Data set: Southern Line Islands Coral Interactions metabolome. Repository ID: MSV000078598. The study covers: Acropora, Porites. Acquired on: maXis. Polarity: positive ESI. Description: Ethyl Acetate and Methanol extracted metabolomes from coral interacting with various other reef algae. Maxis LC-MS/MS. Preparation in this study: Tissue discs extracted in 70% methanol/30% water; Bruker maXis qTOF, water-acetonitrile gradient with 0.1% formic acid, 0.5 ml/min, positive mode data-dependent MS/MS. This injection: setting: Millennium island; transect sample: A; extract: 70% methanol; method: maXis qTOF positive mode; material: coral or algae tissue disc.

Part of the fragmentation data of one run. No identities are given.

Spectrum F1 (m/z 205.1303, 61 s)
[201.0291, 28%]
[175.9772, 50%]
[165.9593, 14%]
[162.0900, 29%]
[156.9756, 100%]
[151.9338, 58%]
[148.0219, 36%]
[145.0441, 24%]
[143.1448, 48%]
[143.0710, 33%]
[139.8847, 35%]
[138.9917, 38%]
[138.9682, 48%]
[136.0857, 40%]
[133.9789, 47%]
[130.0614, 47%]
[129.0491, 23%]
[128.9541, 35%]
[120.9527, 50%]
[118.0569, 41%]
[117.0535, 45%]
[115.0553, 46%]
[104.9548, 38%]
[102.9560, 64%]

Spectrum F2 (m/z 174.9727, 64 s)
[174.9766, 91%]
[158.9697, 42%]
[156.9669, 42%]
[152.9537, 44%]
[148.9460, 39%]
[146.9682, 49%]
[141.0052, 31%]
[140.9556, 45%]
[139.9649, 39%]
[138.9505, 100%]
[134.9390, 30%]
[132.9673, 46%]
[128.0203, 44%]
[125.0873, 47%]
[120.9879, 23%]
[120.9427, 87%]
[118.9236, 21%]
[116.9751, 39%]
[107.0491, 43%]
[92.9012, 31%]
[81.9010, 32%]
[59.9348, 19%]

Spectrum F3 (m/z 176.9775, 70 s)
[174.9729, 100%]
[174.0999, 29%]
[172.9673, 32%]
[159.9686, 40%]
[158.9607, 42%]
[156.9717, 73%]
[154.9886, 44%]
[152.9685, 45%]
[140.9571, 82%]
[139.9505, 43%]
[138.9517, 74%]
[122.9440, 36%]
[115.9669, 32%]
[106.9605, 52%]

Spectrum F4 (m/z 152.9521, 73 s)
[135.9443, 42%]
[134.9406, 100%]
[132.9902, 54%]
[130.0209, 37%]
[128.0248, 43%]
[118.9735, 43%]
[116.9718, 33%]
[116.9288, 45%]
[112.9707, 46%]
[110.0808, 33%]
[110.0104, 32%]

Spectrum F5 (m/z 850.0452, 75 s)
[817.2107, 9%]
[809.9896, 20%]
[809.0723, 31%]
[809.0156, 24%]
[808.1837, 11%]
[808.0988, 16%]
[807.9955, 100%]
[798.6949, 15%]
[794.9196, 10%]
[785.6655, 10%]
[716.5418, 24%]
[706.5980, 27%]
[703.7176, 24%]
[694.6816, 18%]
[684.4068, 27%]
[650.7782, 15%]
[552.5864, 5%]
[487.7873, 4%]
[438.1883, 30%]
[356.3375, 4%]
[297.2179, 24%]
[218.7542, 4%]
[135.0548, 29%]
[114.9808, 4%]

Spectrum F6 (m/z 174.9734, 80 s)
[174.9738, 40%]
[158.9659, 31%]
[157.9698, 35%]
[156.9810, 27%]
[156.9604, 100%]
[141.9735, 39%]
[140.9569, 54%]
[139.9511, 24%]
[138.9591, 27%]
[134.9368, 23%]
[122.9485, 63%]
[116.9288, 30%]
[115.0576, 30%]
[114.0925, 29%]
[113.0786, 25%]
[98.9728, 28%]

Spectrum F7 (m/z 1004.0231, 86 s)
[997.6442, 5%]
[947.0379, 12%]
[945.9908, 21%]
[944.9995, 27%]
[944.1247, 30%]
[944.0697, 39%]
[943.9726, 100%]
[934.7123, 11%]
[923.0538, 17%]
[886.5905, 20%]
[872.9187, 16%]
[802.6141, 11%]
[751.7419, 24%]
[480.9016, 34%]
[391.3106, 18%]
[271.1158, 4%]

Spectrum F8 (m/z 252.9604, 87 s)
[236.9520, 41%]
[235.9432, 58%]
[235.7860, 9%]
[234.9526, 49%]
[224.1488, 29%]
[218.9308, 45%]
[217.9263, 20%]
[216.9480, 100%]
[216.8933, 37%]
[207.2367, 24%]
[206.9475, 39%]
[200.9306, 61%]
[199.9191, 28%]
[198.9263, 55%]
[186.9661, 39%]
[184.9685, 47%]
[182.9117, 30%]
[180.9198, 45%]
[174.9283, 50%]
[173.9294, 48%]
[168.1021, 10%]
[156.9723, 33%]
[154.9417, 35%]
[137.9029, 53%]
[126.9664, 35%]
[117.9706, 16%]
[115.0106, 49%]
[112.9898, 55%]
[112.0124, 34%]
[104.1125, 13%]
[100.0727, 47%]

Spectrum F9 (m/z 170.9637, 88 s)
[170.9604, 31%]
[156.9648, 23%]
[156.0411, 19%]
[150.9934, 26%]
[146.9706, 35%]
[134.9389, 100%]
[134.1034, 9%]
[133.9306, 19%]
[130.9395, 24%]
[130.0164, 27%]
[116.9278, 54%]
[114.9850, 35%]
[113.9416, 23%]
[109.0600, 17%]
[105.9359, 38%]
[101.9389, 25%]
[97.0262, 27%]
[87.9377, 35%]

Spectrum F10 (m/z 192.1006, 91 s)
[192.1034, 100%]
[164.0675, 40%]
[160.9797, 23%]
[150.9445, 52%]
[142.9760, 28%]
[134.9390, 40%]
[122.0124, 50%]

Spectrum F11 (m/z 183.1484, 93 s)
[176.9769, 34%]
[175.9854, 45%]
[174.9836, 44%]
[169.0712, 33%]
[159.8731, 38%]
[156.9573, 31%]
[138.9506, 41%]
[136.0209, 35%]
[134.9437, 26%]
[130.9440, 20%]
[126.9641, 52%]
[118.9389, 40%]
[117.9793, 35%]
[116.9742, 100%]
[116.9288, 43%]
[115.9645, 45%]
[110.9868, 38%]
[109.0787, 48%]
[108.9603, 33%]
[105.9462, 56%]
[100.9527, 52%]
[100.9367, 38%]
[98.9606, 44%]
[97.9912, 30%]
[97.9587, 49%]

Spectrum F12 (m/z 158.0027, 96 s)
[151.9513, 5%]
[138.9357, 34%]
[120.9399, 36%]
[116.9698, 57%]
[116.9289, 48%]
[115.9689, 50%]
[106.9586, 46%]
[97.9558, 100%]
[97.0636, 45%]
[88.9597, 34%]

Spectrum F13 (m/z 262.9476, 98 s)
[236.9521, 27%]
[234.9459, 33%]
[216.9385, 61%]
[209.9534, 30%]
[208.9251, 30%]
[200.9167, 29%]
[199.9249, 31%]
[198.9281, 100%]
[176.9744, 8%]
[174.9995, 24%]
[157.0049, 23%]
[144.9798, 36%]
[116.9914, 19%]
[107.0842, 27%]

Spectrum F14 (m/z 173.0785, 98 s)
[156.9824, 34%]
[156.9584, 97%]
[152.9539, 26%]
[141.0196, 43%]
[139.9486, 27%]
[138.9509, 100%]
[134.9380, 31%]
[131.9985, 39%]
[129.0109, 34%]
[119.9657, 42%]
[118.9303, 23%]
[116.9806, 37%]
[116.9354, 36%]
[115.9668, 30%]
[108.9978, 38%]
[107.0060, 38%]
[106.9854, 37%]

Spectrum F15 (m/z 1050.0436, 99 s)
[1007.0137, 41%]
[944.0695, 29%]
[943.9902, 27%]
[925.1229, 5%]
[913.9637, 5%]
[796.8112, 22%]
[757.0388, 20%]
[671.6783, 15%]
[382.2980, 5%]
[335.1785, 30%]
[228.0092, 6%]
[133.9813, 10%]
[129.0502, 100%]

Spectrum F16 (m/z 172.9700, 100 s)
[166.9531, 28%]
[156.9611, 100%]
[152.9537, 66%]
[140.1014, 24%]
[139.9507, 24%]
[138.9487, 55%]
[135.9350, 32%]
[134.9922, 34%]
[134.9450, 38%]
[118.9323, 33%]
[116.9783, 38%]
[116.9310, 36%]
[106.9893, 31%]

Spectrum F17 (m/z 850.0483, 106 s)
[810.0016, 15%]
[808.9870, 22%]
[807.9900, 100%]
[765.9637, 17%]
[740.6511, 28%]
[703.6434, 22%]
[700.6531, 23%]
[690.6584, 13%]
[676.0027, 13%]
[655.2790, 24%]

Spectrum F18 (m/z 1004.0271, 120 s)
[946.4432, 11%]
[946.0009, 23%]
[945.4883, 24%]
[945.0005, 69%]
[944.5277, 14%]
[944.0529, 42%]
[943.9908, 100%]
[930.5724, 26%]
[922.5090, 26%]
[920.5696, 32%]
[803.6288, 29%]
[687.2413, 10%]
[593.1754, 8%]
[367.3614, 9%]
[285.6844, 5%]
[192.1585, 9%]
[157.0420, 37%]

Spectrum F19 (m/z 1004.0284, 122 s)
[990.9973, 13%]
[981.9147, 14%]
[950.4947, 7%]
[949.3844, 12%]
[945.0211, 55%]
[944.9559, 26%]
[943.9922, 100%]
[918.4753, 12%]
[887.5323, 29%]
[886.8268, 15%]
[882.5764, 30%]
[866.9598, 30%]
[849.5961, 51%]
[841.2341, 54%]
[792.5468, 37%]
[721.7767, 5%]
[467.7933, 5%]
[253.1947, 6%]

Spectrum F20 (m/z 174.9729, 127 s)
[174.9707, 100%]
[159.1591, 7%]
[158.9658, 25%]
[157.9636, 27%]
[156.9596, 61%]
[152.9558, 29%]
[140.9606, 31%]
[139.9460, 23%]
[138.9484, 51%]
[134.9574, 8%]
[122.9727, 28%]
[122.9492, 28%]
[116.9761, 47%]
[88.9126, 37%]
[74.0735, 7%]

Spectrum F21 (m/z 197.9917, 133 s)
[192.9732, 24%]
[184.9114, 35%]
[174.9732, 51%]
[164.9711, 22%]
[158.9683, 34%]
[157.9536, 32%]
[156.9583, 37%]
[148.9556, 11%]
[141.9330, 30%]
[141.0925, 25%]
[140.9545, 34%]
[139.9505, 34%]
[138.9516, 62%]
[128.9428, 10%]
[120.9352, 32%]
[116.9760, 31%]
[116.9303, 100%]
[84.9401, 35%]

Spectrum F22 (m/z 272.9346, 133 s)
[236.9270, 14%]
[234.9514, 100%]
[228.9385, 30%]
[218.9556, 23%]
[218.8760, 29%]
[217.1804, 27%]
[213.9340, 46%]
[208.9332, 34%]
[204.8881, 42%]
[203.1114, 35%]
[193.9171, 17%]
[183.9573, 25%]
[182.9411, 43%]
[170.9680, 27%]
[149.0941, 13%]
[145.1017, 26%]
[142.9402, 38%]
[135.0545, 39%]
[133.1279, 35%]

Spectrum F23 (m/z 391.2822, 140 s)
[361.0526, 36%]
[350.8842, 41%]
[346.9027, 46%]
[343.1946, 48%]
[340.8536, 48%]
[328.8646, 29%]
[314.8437, 44%]
[298.2410, 32%]
[297.9489, 43%]
[292.9032, 39%]
[256.9743, 32%]
[237.9054, 25%]
[237.7336, 15%]
[234.8394, 47%]
[227.8919, 57%]
[222.1123, 45%]
[201.0236, 41%]
[164.9201, 43%]
[149.0266, 100%]
[146.1201, 5%]
[132.1012, 40%]
[104.9977, 5%]
[101.9509, 46%]
[83.9890, 38%]

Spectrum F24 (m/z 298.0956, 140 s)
[271.2991, 5%]
[239.9327, 7%]
[232.9249, 15%]
[230.9184, 15%]
[222.9049, 12%]
[218.8849, 13%]
[209.1348, 10%]
[206.8472, 13%]
[201.1591, 12%]
[196.1074, 16%]
[136.9434, 9%]
[136.0593, 100%]
[119.0300, 18%]
[109.0620, 16%]

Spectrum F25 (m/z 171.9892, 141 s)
[158.9608, 100%]
[156.9633, 92%]
[152.9488, 61%]
[149.0310, 10%]
[138.9659, 76%]
[138.9495, 59%]
[138.9331, 46%]
[128.0270, 86%]
[118.9366, 56%]
[116.9675, 56%]
[116.9357, 88%]
[62.0516, 58%]

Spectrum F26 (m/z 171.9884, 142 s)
[156.9665, 78%]
[154.9787, 35%]
[146.1128, 28%]
[138.9532, 100%]
[134.9413, 43%]
[134.8303, 6%]
[128.0340, 36%]
[120.9375, 47%]
[118.9865, 24%]
[117.9295, 23%]
[116.9331, 38%]
[100.9886, 43%]
[87.9376, 39%]

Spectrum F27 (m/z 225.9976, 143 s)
[202.9839, 34%]
[184.9799, 37%]
[179.0693, 31%]
[174.9870, 90%]
[166.9583, 80%]
[156.9747, 54%]
[146.9199, 41%]
[138.9624, 43%]
[122.9661, 100%]
[122.0651, 49%]
[119.9584, 50%]
[118.0505, 6%]
[116.9718, 78%]
[116.9278, 39%]
[113.9628, 40%]
[98.9588, 30%]
[96.9380, 40%]
[54.9330, 56%]

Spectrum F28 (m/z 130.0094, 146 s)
[116.9331, 95%]
[106.1162, 100%]
[103.9562, 73%]

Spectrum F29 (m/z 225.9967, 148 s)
[199.9273, 38%]
[178.9441, 50%]
[177.0562, 36%]
[174.9796, 43%]
[166.9556, 36%]
[162.9070, 41%]
[160.8938, 35%]
[156.9743, 49%]
[148.9434, 76%]
[144.0524, 5%]
[138.9588, 100%]
[130.9507, 36%]
[121.9508, 40%]
[120.9517, 88%]
[119.9655, 42%]
[118.9388, 35%]
[114.9593, 38%]
[104.9597, 59%]
[98.9648, 54%]
[96.9340, 45%]
[95.9528, 54%]
[78.9985, 52%]

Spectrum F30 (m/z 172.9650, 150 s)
[170.9707, 32%]
[156.9585, 58%]
[154.9440, 41%]
[153.9521, 23%]
[152.9487, 48%]
[151.9388, 30%]
[138.9513, 100%]
[138.1249, 32%]
[134.9405, 74%]
[131.9250, 40%]
[130.9644, 7%]
[121.0163, 34%]
[118.0611, 43%]
[116.9309, 17%]
[110.0055, 22%]
[106.9605, 47%]
[99.1311, 28%]
[98.9747, 27%]
[98.0995, 41%]
[88.9770, 15%]
[84.9126, 38%]
